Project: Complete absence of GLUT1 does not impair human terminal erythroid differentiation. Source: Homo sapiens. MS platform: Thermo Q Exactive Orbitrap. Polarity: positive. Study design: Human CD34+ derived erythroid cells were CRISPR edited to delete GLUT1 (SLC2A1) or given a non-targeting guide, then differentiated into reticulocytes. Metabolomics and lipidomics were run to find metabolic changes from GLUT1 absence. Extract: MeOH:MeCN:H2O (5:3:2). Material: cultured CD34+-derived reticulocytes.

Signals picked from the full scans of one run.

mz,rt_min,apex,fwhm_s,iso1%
317.196,0.81,4.1e4,6,-
344.049,0.81,3.3e4,3,-
388.110,0.81,3.3e4,4,39
240.104,0.81,2.9e4,6,-
256.080,0.81,2.8e4,4,-
133.930,0.81,2.8e4,13,-
136.022,0.81,2.6e4,62,-
373.046,0.81,2.4e4,23,-
151.937,0.81,2.4e4,18,-
76.023,0.81,2.4e4,4,-
281.051,0.81,2.3e4,59,-
410.122,0.81,2.2e4,6,-
242.982,0.81,2.1e4,9,-
124.039,0.81,2.1e4,61,-
350.057,0.81,2.1e4,7,-
150.979,0.81,2.1e4,20,-
224.063,0.81,2.0e4,57,-
544.082,0.81,1.9e4,2,-
277.032,0.81,1.8e4,32,-
154.982,0.81,1.8e4,7,-
133.032,0.81,1.8e4,2,-
237.221,0.81,1.6e4,53,-
131.930,0.82,2.5e5,21,-
129.018,0.82,2.4e5,8,-
139.003,0.82,1.4e5,9,-
172.977,0.82,1.4e5,10,-
187.000,0.82,1.3e5,50,-
320.091,0.82,1.2e5,5,-
230.990,0.82,1.0e5,6,-
172.956,0.82,1.0e5,22,-
111.008,0.82,9.2e4,7,-
193.930,0.82,9.2e4,36,-
147.029,0.82,9.1e4,8,-
133.927,0.82,7.4e4,22,-
149.940,0.82,7.2e4,20,-
168.013,0.82,6.2e4,8,-
157.013,0.82,5.8e4,7,-
263.088,0.82,5.3e4,4,-
429.040,0.82,4.1e4,53,-
131.034,0.82,3.9e4,4,-
198.097,0.82,3.2e4,11,-
356.076,0.82,3.1e4,9,-
342.073,0.82,2.9e4,4,-
352.117,0.82,2.8e4,4,-
293.025,0.82,2.7e4,8,-
136.931,0.82,2.5e4,37,-
229.907,0.82,2.2e4,11,-
238.001,0.82,2.2e4,10,-
269.160,0.82,2.2e4,6,-
492.125,0.82,2.1e4,3,-
68.998,0.82,2.0e4,7,-
144.982,0.82,2.0e4,55,-
291.951,0.82,1.9e4,12,-
358.047,0.82,1.9e4,3,-
366.097,0.82,1.9e4,3,-
225.060,0.82,1.6e4,57,-
93.602,0.82,1.5e4,12,-
180.087,0.82,1.5e4,11,-
99.014,0.82,1.4e4,3,-
227.200,0.82,1.3e4,5,-
610.183,0.82,1.3e4,2,-
446.084,0.83,3.3e4,7,-
85.089,0.83,2.3e4,21,-
126.987,0.83,1.5e4,6,-
203.183,0.84,2.3e4,5,-
219.966,0.84,1.3e4,5,-
175.024,0.84,1.4e5,8,-
193.034,0.84,9.3e4,8,-
172.992,0.84,2.3e4,7,-
210.061,0.85,1.7e5,7,8
313.064,0.85,6.4e4,6,-
144.997,0.85,4.7e4,9,-
114.055,0.85,2.1e4,58,-
146.081,0.85,1.9e4,18,-
112.972,0.85,1.6e4,10,-
282.930,0.85,1.6e4,6,-
424.101,0.86,2.4e5,7,14
291.082,0.86,6.0e4,7,-
133.105,0.86,3.3e4,13,-
287.980,0.86,2.8e4,8,-
211.940,0.86,2.0e4,23,-
158.045,0.86,1.6e4,5,-
446.120,0.86,1.4e4,53,-
99.014,0.88,2.5e4,4,-
73.029,0.88,2.4e4,15,-
349.117,0.89,6.2e4,7,-
130.982,0.89,4.7e4,11,-
147.044,0.89,3.2e4,8,-
170.081,0.89,1.4e4,5,-
148.932,0.89,1.3e4,25,-
96.045,0.89,1.1e4,2,-
100.040,0.90,1.6e5,32,-
136.076,0.90,1.5e5,8,8
165.055,0.90,1.4e5,7,10
242.158,0.90,1.4e5,16,-
173.078,0.90,9.1e4,19,-
372.545,0.90,8.8e4,39,-
123.044,0.90,8.7e4,8,-
153.998,0.90,8.6e4,10,-
117.066,0.90,3.7e4,32,-
288.119,0.90,3.4e4,7,-
204.063,0.90,2.6e4,8,-
240.123,0.90,2.5e4,24,-
744.082,0.90,2.5e4,39,-
652.052,0.90,2.2e4,20,-
436.342,0.90,1.8e4,46,-
119.049,0.90,1.6e4,5,-
210.933,0.90,1.6e4,30,-
179.990,0.90,1.6e4,53,-
238.927,0.90,1.5e4,24,-
227.164,0.90,1.5e4,54,-
188.092,0.90,1.4e4,3,-
171.102,0.90,1.4e4,50,-
215.912,0.90,1.3e4,33,-
255.097,0.90,1.3e4,2,-
113.024,0.90,1.3e4,49,-
362.030,0.90,1.2e4,2,-
285.917,0.90,1.0e4,5,-
367.044,0.90,1.0e4,3,-
112.076,0.90,9.8e3,5,-
630.070,0.91,6.5e4,25,21
111.056,0.91,2.4e4,58,-
154.942,0.91,1.8e4,22,-
166.050,0.91,1.4e4,10,-
464.018,0.91,1.4e4,9,-
345.893,0.91,1.3e4,47,-
161.096,0.91,1.1e4,10,-
195.100,0.91,1.1e4,5,-
213.123,0.92,2.6e4,9,-
97.040,0.92,1.4e4,50,-
122.984,0.92,1.1e4,13,-
360.032,0.92,1.6e5,12,13
336.104,0.92,3.2e4,5,-
582.157,0.92,2.4e4,10,-
125.024,0.92,1.3e4,49,-
276.071,0.93,1.3e5,9,12
258.061,0.93,8.1e4,9,-
375.996,0.93,1.8e4,10,-
176.038,0.93,1.2e4,9,-
263.136,0.93,1.1e4,7,-
88.510,0.93,9.6e3,6,-
71.061,0.94,5.4e4,40,-
101.024,0.94,2.4e4,12,-
195.101,0.94,1.3e4,11,-
286.055,0.95,1.4e5,10,13
194.045,0.95,6.5e4,9,-
240.050,0.95,2.5e4,7,-
426.991,0.95,2.1e4,27,-
197.507,0.95,2.0e4,7,-
177.064,0.95,1.0e4,34,-
212.055,0.95,4.4e4,10,-
665.128,0.95,2.5e4,7,67
189.521,0.95,2.2e4,11,-
158.081,0.95,1.9e4,21,-
411.972,0.95,1.8e4,11,-
444.031,0.95,1.5e4,42,-
122.060,0.95,9.9e3,3,-
606.084,0.96,1.6e4,26,-
139.050,0.96,1.0e4,4,-
608.088,0.97,1.5e5,25,20
388.115,0.97,3.5e4,7,-
333.569,0.97,2.0e4,11,-
257.247,0.97,1.3e4,48,-
102.100,0.97,1.3e4,50,-
209.015,0.98,1.6e4,5,-
71.086,0.98,1.2e4,50,-
145.035,0.98,1.1e4,3,-
115.039,0.98,1.0e4,6,-
150.014,0.98,1.0e4,6,-
85.085,0.98,9.9e3,41,-
71.050,0.98,9.0e3,4,-
204.087,0.99,1.2e5,25,-
141.085,1.00,2.8e4,28,-
197.103,1.00,2.1e4,29,-
238.130,1.00,1.9e4,33,-
97.102,1.00,1.5e4,54,-
276.144,1.00,1.5e4,6,-
124.059,1.00,1.2e4,23,-
120.056,1.00,1.0e4,4,-
107.951,1.00,9.8e3,4,-
168.066,1.00,1.5e4,34,-
237.086,1.00,1.5e4,8,-
78.998,1.00,1.2e4,43,-
147.113,1.00,9.7e3,3,-
200.078,1.00,8.1e3,6,-
188.115,1.01,6.1e4,5,-
81.071,1.01,4.5e4,65,-
294.154,1.01,2.6e4,12,-
260.197,1.01,2.2e4,4,-
375.223,1.01,1.8e4,6,-
165.113,1.01,1.1e4,4,-
221.154,1.01,9.6e3,38,-
96.045,1.02,1.1e4,42,-
90.009,1.02,1.1e4,29,-
83.050,1.02,9.4e3,12,-
115.076,1.03,1.9e4,55,-
128.071,1.03,1.6e4,52,-
285.917,1.03,1.0e4,24,-
188.092,1.03,8.9e3,5,-
405.009,1.04,8.2e4,30,-
